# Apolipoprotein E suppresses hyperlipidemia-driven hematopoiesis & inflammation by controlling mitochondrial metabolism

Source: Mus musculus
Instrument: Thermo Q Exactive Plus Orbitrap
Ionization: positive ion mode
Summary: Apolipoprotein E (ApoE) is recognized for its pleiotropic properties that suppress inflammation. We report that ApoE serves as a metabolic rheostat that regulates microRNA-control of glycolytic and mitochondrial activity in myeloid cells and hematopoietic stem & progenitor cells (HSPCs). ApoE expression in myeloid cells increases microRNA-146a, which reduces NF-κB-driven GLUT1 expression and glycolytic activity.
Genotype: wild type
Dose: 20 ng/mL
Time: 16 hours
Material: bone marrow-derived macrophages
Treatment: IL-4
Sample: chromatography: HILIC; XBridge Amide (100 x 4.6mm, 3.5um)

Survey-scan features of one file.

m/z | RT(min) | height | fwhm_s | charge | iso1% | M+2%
185.8082 | 11.29 | 4.8e5 | 13 | - | - | -
368.9730 | 11.29 | 3.8e5 | 42 | - | - | -
645.0063 | 11.29 | 3.0e5 | 7 | - | - | -
446.9835 | 11.32 | 1.4e6 | 7 | - | - | -
644.5088 | 11.32 | 1.3e6 | 8 | - | - | -
856.0127 | 11.32 | 1.2e6 | 8 | - | - | -
528.9862 | 11.32 | 9.0e5 | 7 | - | - | -
187.0894 | 11.32 | 6.9e5 | 11 | - | - | -
204.9675 | 11.32 | 6.0e5 | 36 | - | - | -
187.0248 | 11.32 | 5.2e5 | 8 | - | - | -
269.1610 | 11.32 | 5.1e5 | 10 | - | - | -
610.9866 | 11.32 | 4.7e5 | 8 | - | - | -
146.0129 | 11.32 | 4.3e5 | 29 | - | - | -
269.0493 | 11.32 | 4.3e5 | 10 | - | - | -
187.0136 | 11.32 | 2.5e5 | 13 | - | - | -
166.0169 | 11.32 | 1.7e5 | 15 | - | - | -
364.9804 | 11.34 | 1.6e6 | 8 | - | - | -
622.9998 | 11.34 | 1.1e6 | 8 | - | - | -
705.0025 | 11.34 | 7.4e5 | 7 | - | - | -
787.0048 | 11.34 | 6.6e5 | 5 | - | - | -
241.0172 | 11.34 | 6.3e5 | 8 | - | - | -
260.9961 | 11.34 | 4.8e5 | 8 | - | - | -
251.0325 | 11.34 | 4.1e5 | 40 | - | - | -
285.0558 | 11.34 | 3.5e5 | 10 | - | - | -
220.0193 | 11.34 | 2.6e5 | 12 | - | - | -
458.9949 | 11.37 | 1.4e6 | 10 | - | - | -
540.9981 | 11.37 | 1.3e6 | 8 | - | - | -
334.0119 | 11.37 | 8.5e5 | 10 | - | - | -
355.9939 | 11.37 | 7.7e5 | 10 | - | - | -
459.9790 | 11.37 | 4.1e5 | 7 | - | - | -
339.9520 | 11.37 | 2.6e5 | 15 | - | - | -
216.9484 | 11.37 | 1.4e5 | 10 | - | - | -
150.0138 | 11.37 | 1.4e5 | 23 | - | - | -
510.0294 | 11.40 | 9.3e5 | 8 | - | - | -
532.0112 | 11.40 | 7.9e5 | 8 | - | - | -
553.9926 | 11.40 | 6.4e5 | 8 | - | - | -
88.0393 | 11.40 | 5.0e5 | 10 | - | - | -
105.0386 | 11.40 | 3.9e5 | 16 | - | - | -
321.9857 | 11.40 | 3.3e5 | 12 | - | - | -
116.0341 | 11.40 | 3.2e5 | 10 | - | - | -
200.0408 | 11.40 | 3.2e5 | 21 | - | - | -
311.0458 | 11.40 | 3.1e5 | 7 | - | - | -
369.0253 | 11.40 | 2.5e5 | 8 | - | - | -
635.9953 | 11.40 | 2.4e5 | 7 | - | - | -
154.0587 | 11.40 | 2.1e5 | 30 | - | - | -
179.0056 | 11.40 | 1.7e5 | 7 | - | - | -
74.0237 | 11.40 | 1.6e5 | 8 | - | - | -
175.0714 | 11.40 | 1.5e5 | 7 | - | - | -
434.9505 | 11.40 | 1.5e5 | 7 | - | - | -
302.1030 | 11.40 | 1.4e5 | 20 | - | - | -
194.9666 | 11.40 | 1.4e5 | 12 | - | - | -
294.0111 | 11.40 | 1.3e5 | 16 | - | - | -
532.9951 | 11.40 | 1.1e5 | 7 | - | - | -
341.9488 | 11.40 | 1.0e5 | 8 | - | - | -
132.9873 | 11.40 | 1.0e5 | 31 | - | - | -
193.9827 | 11.43 | 1.8e6 | 10 | - | - | -
280.0920 | 11.43 | 1.5e6 | 12 | - | - | -
359.1242 | 11.43 | 8.0e5 | 16 | - | - | -
215.9646 | 11.43 | 7.0e5 | 12 | - | - | -
235.9673 | 11.43 | 6.4e5 | 13 | - | - | -
297.9676 | 11.43 | 5.5e5 | 13 | - | - | -
362.0949 | 11.43 | 5.4e5 | 12 | - | - | -
239.9830 | 11.43 | 5.3e5 | 15 | - | - | -
257.9492 | 11.43 | 5.2e5 | 12 | - | - | -
386.1238 | 11.43 | 5.0e5 | 16 | - | - | -
288.0874 | 11.43 | 4.9e5 | 18 | - | - | -
191.0401 | 11.43 | 4.4e5 | 21 | - | - | -
275.9856 | 11.43 | 3.5e5 | 10 | - | - | -
219.0975 | 11.43 | 3.2e5 | 8 | - | - | -
430.1613 | 11.43 | 3.0e5 | 15 | - | - | -
146.0250 | 11.43 | 2.7e5 | 20 | - | - | -
379.9705 | 11.43 | 2.5e5 | 13 | - | - | -
259.9468 | 11.43 | 2.2e5 | 13 | - | - | -
237.9641 | 11.43 | 2.1e5 | 12 | - | - | -
370.9838 | 11.43 | 2.1e5 | 7 | - | - | -
330.0978 | 11.43 | 1.9e5 | 13 | - | - | -
349.0019 | 11.43 | 1.8e5 | 7 | - | - | -
282.0434 | 11.43 | 1.7e5 | 7 | - | - | -
160.9821 | 11.43 | 1.7e5 | 10 | - | - | -
439.0991 | 11.43 | 1.6e5 | 10 | - | - | -
392.9649 | 11.43 | 1.4e5 | 7 | - | - | -
187.0263 | 11.43 | 1.3e5 | 12 | - | - | -
457.1613 | 11.43 | 1.3e5 | 15 | - | - | -
444.0980 | 11.43 | 1.2e5 | 10 | - | - | -
387.9575 | 11.43 | 1.1e5 | 10 | - | - | -
273.0434 | 11.43 | 1.1e5 | 20 | - | - | -
146.1176 | 11.43 | 1.0e5 | 13 | - | - | -
146.0266 | 11.43 | 8.4e4 | 28 | - | - | -
274.0899 | 11.45 | 4.9e5 | 13 | - | - | -
250.0477 | 11.45 | 4.0e5 | 16 | - | - | -
422.0800 | 11.45 | 2.2e5 | 12 | - | - | -
509.0969 | 11.45 | 2.2e5 | 8 | - | - | -
417.1175 | 11.45 | 1.7e5 | 10 | - | - | -
296.0654 | 11.45 | 1.5e5 | 12 | - | - | -
336.1528 | 11.45 | 1.5e5 | 17 | - | - | -
222.0737 | 11.45 | 1.4e5 | 18 | - | - | -
531.0781 | 11.45 | 1.4e5 | 7 | - | - | -
469.1281 | 11.45 | 1.2e5 | 8 | - | - | -
461.0811 | 11.45 | 1.2e5 | 8 | - | - | -
278.0997 | 11.45 | 1.1e5 | 25 | - | - | -
210.0526 | 11.45 | 1.0e5 | 30 | - | - | -
80.9931 | 11.45 | 9.2e4 | 55 | - | - | -
288.1051 | 11.45 | 9.2e4 | 15 | - | - | -
176.0407 | 11.45 | 8.5e4 | 12 | - | - | -
252.1079 | 11.48 | 1.4e6 | 13 | 1 | 11 | -
378.1157 | 11.48 | 6.5e5 | 12 | 1 | 16 | -
206.0400 | 11.48 | 4.4e5 | 12 | - | - | -
400.0977 | 11.48 | 3.8e5 | 12 | - | - | -
296.0727 | 11.48 | 2.9e5 | 15 | - | - | -
274.0689 | 11.48 | 2.5e5 | 10 | - | - | -
292.1026 | 11.48 | 2.4e5 | 12 | - | - | -
375.0979 | 11.48 | 2.2e5 | 15 | - | - | -
296.0510 | 11.48 | 2.1e5 | 10 | - | - | -
331.0610 | 11.48 | 1.8e5 | 13 | - | - | -
234.0975 | 11.48 | 1.8e5 | 12 | - | - | -
304.0612 | 11.48 | 1.4e5 | 13 | - | - | -
318.0323 | 11.48 | 1.2e5 | 10 | - | - | -
316.0821 | 11.48 | 1.2e5 | 18 | - | - | -
378.0743 | 11.48 | 1.2e5 | 12 | - | - | -
344.1133 | 11.48 | 1.1e5 | 17 | - | - | -
271.9675 | 11.48 | 9.7e4 | 13 | - | - | -
293.9498 | 11.48 | 9.0e4 | 7 | - | - | -
151.0842 | 11.48 | 8.3e4 | 18 | - | - | -
501.1985 | 11.48 | 8.2e4 | 8 | - | - | -
162.0761 | 11.51 | 1.2e6 | 10 | - | - | -
354.0770 | 11.51 | 1.2e6 | 12 | 1 | 12 | -
376.0589 | 11.51 | 4.0e5 | 12 | - | - | -
402.0977 | 11.51 | 2.4e5 | 13 | - | - | -
458.0621 | 11.51 | 2.3e5 | 10 | - | - | -
266.1241 | 11.51 | 2.2e5 | 12 | - | - | -
387.1255 | 11.51 | 1.9e5 | 13 | - | - | -
334.1373 | 11.51 | 1.5e5 | 30 | - | - | -
305.1569 | 11.51 | 1.5e5 | 67 | - | - | -
144.0656 | 11.51 | 1.4e5 | 8 | - | - | -
246.0325 | 11.51 | 1.3e5 | 17 | - | - | -
84.0444 | 11.51 | 1.3e5 | 112 | - | - | -
152.0221 | 11.51 | 9.6e4 | 10 | - | - | -
80.9479 | 11.54 | 1.2e6 | 68 | - | - | -
265.1162 | 11.54 | 1.1e6 | 30 | - | - | -
281.0897 | 11.54 | 5.4e5 | 28 | - | - | -
104.1071 | 11.54 | 3.0e5 | 40 | - | - | -
315.0870 | 11.54 | 2.3e5 | 18 | - | - | -
320.0826 | 11.54 | 1.8e5 | 8 | - | - | -
508.9905 | 11.54 | 1.6e5 | 18 | - | - | -
209.0032 | 11.54 | 1.4e5 | 12 | - | - | -
343.1611 | 11.54 | 1.3e5 | 15 | - | - | -
342.0647 | 11.54 | 1.1e5 | 7 | - | - | -
64.0215 | 11.54 | 1.0e5 | 18 | - | - | -
282.0560 | 11.54 | 1.0e5 | 27 | - | - | -
272.0176 | 11.54 | 8.9e4 | 22 | - | - | -
702.9725 | 11.54 | 8.1e4 | 15 | - | - | -
638.9975 | 11.54 | 7.7e4 | 13 | - | - | -
169.0585 | 11.54 | 7.7e4 | 22 | - | - | -
276.1191 | 11.56 | 3.8e5 | 12 | - | - | -
298.1010 | 11.56 | 2.4e5 | 10 | - | - | -
76.0393 | 11.56 | 1.7e5 | 200 | - | - | -
123.9716 | 11.56 | 1.5e5 | 35 | - | - | -
180.9873 | 11.56 | 9.7e4 | 47 | - | - | -
84.0574 | 11.56 | 8.4e4 | 21 | - | - | -
80.0495 | 11.56 | 7.6e4 | 64 | - | - | -
304.0078 | 11.59 | 9.5e4 | 30 | - | - | -
268.9154 | 11.59 | 9.4e4 | 17 | - | - | -
106.9716 | 11.62 | 3.1e5 | 55 | - | - | -
203.9728 | 11.62 | 2.7e5 | 49 | - | - | -
329.0069 | 11.62 | 2.5e5 | 25 | - | - | -
300.9694 | 11.62 | 2.2e5 | 10 | - | - | -
104.9529 | 11.62 | 1.4e5 | 13 | - | - | -
186.9015 | 11.62 | 1.2e5 | 15 | - | - | -
63.9971 | 11.62 | 1.2e5 | 8 | - | - | -
322.9513 | 11.62 | 1.1e5 | 7 | - | - | -
370.9949 | 11.62 | 1.1e5 | 15 | - | - | -
262.9254 | 11.62 | 9.4e4 | 18 | - | - | -
210.9564 | 11.62 | 8.2e4 | 17 | - | - | -
590.9921 | 11.62 | 7.8e4 | 13 | - | - | -
315.0537 | 11.65 | 8.1e5 | 12 | 1 | 11 | -
344.9844 | 11.65 | 6.0e5 | 25 | - | - | -
397.0568 | 11.65 | 3.0e5 | 10 | - | - | -
479.0596 | 11.65 | 1.6e5 | 8 | - | - | -
202.9436 | 11.65 | 1.3e5 | 35 | - | - | -
474.0370 | 11.65 | 9.9e4 | 10 | - | - | -
271.0900 | 11.67 | 1.7e6 | 10 | 1 | 10 | -
293.0719 | 11.67 | 1.5e6 | 12 | 1 | 13 | -
370.0519 | 11.67 | 7.2e5 | 13 | 1 | 12 | -
262.9817 | 11.67 | 6.2e5 | 43 | - | - | -
247.0041 | 11.67 | 4.5e5 | 25 | - | - | -
392.0339 | 11.67 | 4.4e5 | 12 | - | - | -
426.9874 | 11.67 | 2.9e5 | 22 | - | - | -
206.0275 | 11.67 | 2.5e5 | 69 | - | - | -
300.9462 | 11.67 | 2.0e5 | 28 | - | - | -
242.9618 | 11.67 | 1.9e5 | 27 | - | - | -
260.9280 | 11.67 | 1.9e5 | 30 | - | - | -
308.9334 | 11.67 | 1.8e5 | 22 | - | - | -
288.9919 | 11.67 | 1.3e5 | 18 | - | - | -
330.0731 | 11.67 | 1.2e5 | 45 | - | - | -
309.0458 | 11.67 | 1.1e5 | 10 | - | - | -
250.9493 | 11.67 | 1.1e5 | 17 | - | - | -
342.9306 | 11.67 | 1.0e5 | 18 | - | - | -
178.9251 | 11.67 | 8.7e4 | 37 | - | - | -
142.9481 | 11.67 | 7.9e4 | 33 | - | - | -
287.0639 | 11.67 | 7.7e4 | 7 | - | - | -
169.9859 | 11.67 | 7.5e4 | 15 | - | - | -
348.0701 | 11.70 | 1.6e6 | 13 | 1 | 12 | -
260.0531 | 11.70 | 1.0e6 | 10 | - | - | -
282.0349 | 11.70 | 5.8e5 | 10 | - | - | -
304.0167 | 11.70 | 3.5e5 | 10 | - | - | -
220.0816 | 11.70 | 2.8e5 | 25 | - | - | -
345.1264 | 11.70 | 2.3e5 | 17 | - | - | -
161.9929 | 11.70 | 1.6e5 | 33 | - | - | -
325.9986 | 11.70 | 1.5e5 | 10 | - | - | -
147.9981 | 11.70 | 1.1e5 | 52 | - | - | -
241.1294 | 11.70 | 1.0e5 | 17 | - | - | -
164.9772 | 11.70 | 9.0e4 | 8 | - | - | -
293.9631 | 11.70 | 7.8e4 | 23 | - | - | -
249.0014 | 11.70 | 7.5e4 | 8 | - | - | -
186.9593 | 11.70 | 7.5e4 | 8 | - | - | -
199.0013 | 11.70 | 7.4e4 | 71 | - | - | -
157.1754 | 11.70 | 7.4e4 | 25 | - | - | -
323.1447 | 11.73 | 4.8e5 | 15 | 1 | 16 | -
144.9275 | 11.73 | 3.9e5 | 38 | - | - | -
367.1082 | 11.73 | 1.4e5 | 12 | - | - | -
157.1629 | 11.73 | 1.3e5 | 15 | - | - | -
367.0462 | 11.73 | 1.0e5 | 7 | - | - | -
306.1294 | 11.76 | 1.2e6 | 10 | 1 | 10 | -
241.0795 | 11.76 | 1.2e6 | 10 | 1 | 9 | -
263.0614 | 11.76 | 6.6e5 | 10 | - | - | -
328.1113 | 11.76 | 5.8e5 | 10 | 1 | 15 | -
62.9820 | 11.76 | 3.9e5 | 52 | - | - | -
285.0433 | 11.76 | 3.4e5 | 10 | - | - | -
350.0932 | 11.76 | 2.9e5 | 10 | - | - | -
271.0782 | 11.76 | 1.8e5 | 15 | - | - | -
216.9696 | 11.76 | 1.5e5 | 10 | - | - | -
64.0210 | 11.76 | 8.2e4 | 23 | - | - | -
194.9875 | 11.79 | 2.6e5 | 10 | - | - | -
140.1434 | 11.79 | 2.1e5 | 30 | - | - | -
266.1599 | 11.79 | 1.8e5 | 30 | - | - | -
372.0751 | 11.79 | 1.8e5 | 10 | - | - | -
266.1193 | 11.79 | 8.8e4 | 40 | - | - | -
227.1138 | 11.81 | 1.3e6 | 15 | 1 | 10 | -
249.0960 | 11.81 | 5.0e5 | 13 | - | - | -
320.9544 | 11.81 | 4.2e5 | 18 | - | - | -
298.9724 | 11.81 | 2.3e5 | 18 | - | - | -
157.1634 | 11.81 | 1.3e5 | 27 | - | - | -
484.9609 | 11.81 | 1.1e5 | 18 | - | - | -
336.9282 | 11.81 | 9.1e4 | 15 | - | - | -
311.9676 | 11.81 | 8.1e4 | 10 | - | - | -
289.9858 | 11.81 | 8.0e4 | 12 | - | - | -
238.9516 | 11.84 | 8.1e5 | 18 | - | - | -
175.9931 | 11.84 | 8.0e5 | 18 | - | - | -
353.0929 | 11.84 | 6.2e5 | 15 | 1 | 15 | -
442.1468 | 11.84 | 5.3e5 | 10 | 1 | 26 | -
238.9667 | 11.84 | 3.4e5 | 15 | - | - | -
238.0922 | 11.84 | 3.0e5 | 33 | - | - | -
204.0867 | 11.84 | 2.7e5 | 13 | - | - | -
464.1288 | 11.84 | 2.5e5 | 10 | - | - | -
402.9571 | 11.84 | 1.9e5 | 15 | - | - | -
197.9750 | 11.84 | 1.9e5 | 18 | - | - | -
64.0179 | 11.84 | 1.8e5 | 59 | - | - | -
268.9259 | 11.84 | 1.8e5 | 13 | - | - | -
254.9255 | 11.84 | 1.6e5 | 18 | - | - | -
78.9557 | 11.84 | 1.5e5 | 39 | - | - | -
214.9071 | 11.84 | 1.3e5 | 20 | - | - | -
298.9601 | 11.84 | 1.2e5 | 18 | - | - | -
435.0962 | 11.84 | 1.2e5 | 13 | - | - | -
320.9691 | 11.84 | 1.1e5 | 13 | - | - | -
186.0763 | 11.84 | 9.2e4 | 18 | - | - | -
465.0706 | 11.84 | 8.3e4 | 12 | - | - | -
412.1130 | 11.84 | 8.3e4 | 7 | - | - | -
254.9409 | 11.84 | 7.8e4 | 13 | - | - | -
216.9849 | 11.87 | 1.6e6 | 13 | - | - | -
473.1196 | 11.87 | 7.3e5 | 10 | 1 | 14 | -
560.0784 | 11.87 | 4.4e5 | 10 | 1 | 16 | -
172.9224 | 11.87 | 4.0e5 | 20 | - | - | -
150.9404 | 11.87 | 3.6e5 | 20 | - | - | -
195.0029 | 11.87 | 2.6e5 | 13 | - | - | -
232.9588 | 11.87 | 2.3e5 | 15 | - | - | -
147.1685 | 11.87 | 2.2e5 | 51 | - | - | -
495.1018 | 11.87 | 2.0e5 | 10 | - | - | -
582.0604 | 11.87 | 2.0e5 | 12 | - | - | -
347.0851 | 11.87 | 1.9e5 | 15 | - | - | -
157.1646 | 11.87 | 1.7e5 | 15 | - | - | -
126.0220 | 11.87 | 1.6e5 | 69 | - | - | -
328.9623 | 11.87 | 1.4e5 | 10 | - | - | -
271.0281 | 11.87 | 1.4e5 | 13 | - | - | -
517.0831 | 11.87 | 1.3e5 | 10 | - | - | -
443.0883 | 11.87 | 1.2e5 | 12 | - | - | -
298.9876 | 11.87 | 1.1e5 | 10 | - | - | -
194.0325 | 11.87 | 1.1e5 | 13 | - | - | -
604.0426 | 11.87 | 1.1e5 | 8 | - | - | -
258.0114 | 11.87 | 1.0e5 | 13 | - | - | -
350.9439 | 11.87 | 9.5e4 | 10 | - | - | -
290.9078 | 11.87 | 9.5e4 | 10 | - | - | -
245.1136 | 11.87 | 7.9e4 | 13 | - | - | -
190.0473 | 11.87 | 7.5e4 | 7 | - | - | -
291.1184 | 11.87 | 7.3e4 | 12 | - | - | -
173.0211 | 11.90 | 5.5e5 | 13 | - | - | -
227.0639 | 11.90 | 4.3e5 | 13 | - | - | -
249.0458 | 11.90 | 3.0e5 | 13 | - | - | -
221.0144 | 11.90 | 1.2e5 | 8 | - | - | -
393.1172 | 11.90 | 7.6e4 | 10 | - | - | -
376.0906 | 11.93 | 6.6e5 | 13 | 1 | 12 | -
420.0546 | 11.93 | 1.7e5 | 12 | - | - | -
296.0975 | 11.95 | 6.2e5 | 13 | 1 | 12 | -
235.0925 | 11.95 | 3.7e5 | 12 | - | - | -
398.0727 | 11.95 | 3.4e5 | 12 | 1 | 16 | -
318.0795 | 11.95 | 2.5e5 | 15 | - | - | -
345.1057 | 11.95 | 1.5e5 | 12 | - | - | -
196.9409 | 11.95 | 1.1e5 | 18 | - | - | -
214.9692 | 11.98 | 1.7e5 | 10 | - | - | -
251.9793 | 11.98 | 1.3e5 | 18 | - | - | -
278.0871 | 11.98 | 1.3e5 | 13 | - | - | -
195.0252 | 11.98 | 1.2e5 | 22 | - | - | -
340.0614 | 11.98 | 1.2e5 | 15 | - | - | -
211.2731 | 11.98 | 9.6e4 | 33 | - | - | -
236.0017 | 11.98 | 8.2e4 | 20 | - | - | -
273.9614 | 11.98 | 7.8e4 | 18 | - | - | -
279.0561 | 11.98 | 7.3e4 | 8 | - | - | -
431.0726 | 12.01 | 9.4e5 | 10 | 1 | 11 | -
318.1294 | 12.01 | 5.5e5 | 14 | 1 | 12 | -
453.0547 | 12.01 | 3.5e5 | 10 | - | - | -
235.0302 | 12.01 | 3.3e5 | 10 | - | - | -
213.0482 | 12.01 | 2.3e5 | 10 | - | - | -
129.1386 | 12.01 | 2.0e5 | 49 | - | - | -
475.0368 | 12.01 | 1.6e5 | 10 | - | - | -
257.0122 | 12.01 | 1.3e5 | 8 | - | - | -
330.0461 | 12.01 | 1.1e5 | 19 | - | - | -
339.0701 | 12.01 | 9.4e4 | 13 | - | - | -
257.9837 | 12.01 | 8.7e4 | 22 | - | - | -
136.9403 | 12.04 | 3.9e5 | 66 | - | - | -
340.1113 | 12.04 | 1.4e5 | 12 | - | - | -
138.9384 | 12.04 | 8.0e4 | 59 | - | - | -
442.0890 | 12.09 | 3.4e5 | 10 | - | - | -
464.0711 | 12.09 | 1.6e5 | 8 | - | - | -
420.1071 | 12.12 | 9.9e5 | 10 | 1 | 13 | -
276.1190 | 12.12 | 2.2e5 | 14 | - | - | -
790.0817 | 12.12 | 8.6e4 | 12 | - | - | -
84.0572 | 12.12 | 8.3e4 | 7 | - | - | -
724.0532 | 12.15 | 1.6e5 | 12 | 1 | 33 | -
173.0784 | 12.15 | 1.2e5 | 67 | - | - | -
708.0791 | 12.18 | 1.0e6 | 12 | 1 | 27 | 7
73.7898 | 12.18 | 5.1e5 | 10 | - | - | -
194.0788 | 12.18 | 3.8e5 | 25 | - | - | -
73.7886 | 12.18 | 2.7e5 | 10 | - | - | -
702.0709 | 12.18 | 2.4e5 | 14 | 1 | 26 | -
153.0635 | 12.18 | 2.2e5 | 67 | - | - | -
308.0642 | 12.18 | 2.0e5 | 19 | - | - | -
375.0981 | 12.18 | 1.9e5 | 14 | - | - | -
282.1184 | 12.18 | 1.1e5 | 17 | - | - | -
64.0183 | 12.18 | 7.4e4 | 24 | - | - | -
347.0249 | 12.21 | 9.2e5 | 14 | 1 | 10 | -
342.0695 | 12.21 | 9.1e5 | 12 | 1 | 11 | -
359.1243 | 12.21 | 7.0e5 | 15 | 1 | 15 | -
369.0068 | 12.21 | 6.8e5 | 15 | 1 | 10 | -
158.1652 | 12.21 | 6.4e5 | 42 | - | - | -
288.0874 | 12.21 | 4.1e5 | 17 | - | - | -
386.1239 | 12.21 | 2.8e5 | 17 | 1 | 21 | -
296.1161 | 12.21 | 2.6e5 | 14 | - | - | -
430.1615 | 12.21 | 1.9e5 | 14 | 1 | 20 | -
261.1311 | 12.21 | 1.7e5 | 57 | - | - | -
384.9807 | 12.21 | 1.4e5 | 17 | - | - | -
138.0551 | 12.21 | 1.3e5 | 10 | - | - | -
304.0611 | 12.21 | 1.2e5 | 14 | - | - | -
316.0820 | 12.21 | 1.2e5 | 15 | - | - | -
402.0976 | 12.21 | 1.2e5 | 15 | - | - | -
331.0609 | 12.21 | 1.1e5 | 12 | - | - | -
124.0524 | 12.21 | 1.1e5 | 15 | - | - | -
349.1831 | 12.21 | 1.1e5 | 69 | - | - | -
289.0714 | 12.21 | 9.2e4 | 15 | - | - | -
74.0601 | 12.23 | 1.6e6 | 389 | - | - | -
652.0521 | 12.23 | 9.4e5 | 10 | 1 | 16 | -
204.0865 | 12.23 | 7.4e5 | 10 | 1 | 9 | -
646.0441 | 12.23 | 2.6e5 | 10 | 1 | 23 | -
217.1048 | 12.23 | 2.2e5 | 66 | - | - | -
422.0360 | 12.23 | 2.2e5 | 8 | - | - | -
668.0262 | 12.23 | 1.7e5 | 12 | - | - | -
186.0762 | 12.23 | 1.4e5 | 12 | - | - | -
67.5645 | 12.23 | 1.3e5 | 7 | - | - | -
390.9890 | 12.23 | 1.0e5 | 15 | - | - | -
224.0884 | 12.23 | 9.7e4 | 66 | - | - | -
690.0076 | 12.23 | 8.4e4 | 10 | - | - | -
674.0333 | 12.26 | 3.7e5 | 12 | 1 | 18 | -
271.1038 | 12.26 | 3.1e5 | 12 | - | - | -
231.0976 | 12.26 | 1.7e5 | 13 | - | - | -
360.0960 | 12.26 | 7.5e4 | 7 | - | - | -
346.0200 | 12.29 | 2.9e5 | 12 | - | - | -
293.0857 | 12.29 | 7.4e4 | 12 | - | - | -
368.0020 | 12.32 | 8.1e4 | 10 | - | - | -
483.1215 | 12.35 | 7.4e5 | 9 | 1 | 19 | -
349.0542 | 12.35 | 3.4e5 | 14 | - | - | -
96.9218 | 12.35 | 3.0e5 | 66 | - | - | -
262.1035 | 12.35 | 1.7e5 | 20 | - | - | -
251.0324 | 12.35 | 1.3e5 | 15 | - | - | -
371.0361 | 12.35 | 1.1e5 | 12 | - | - | -
112.8957 | 12.35 | 1.1e5 | 17 | - | - | -
186.9886 | 12.35 | 9.8e4 | 15 | - | - | -
142.9482 | 12.38 | 1.3e6 | 12 | - | - | -
222.0050 | 12.38 | 9.7e5 | 66 | - | - | -
164.9301 | 12.38 | 6.0e5 | 12 | - | - | -
183.9746 | 12.38 | 3.6e5 | 12 | - | - | -
408.1070 | 12.38 | 2.9e5 | 10 | - | - | -
505.1035 | 12.38 | 2.7e5 | 9 | - | - | -
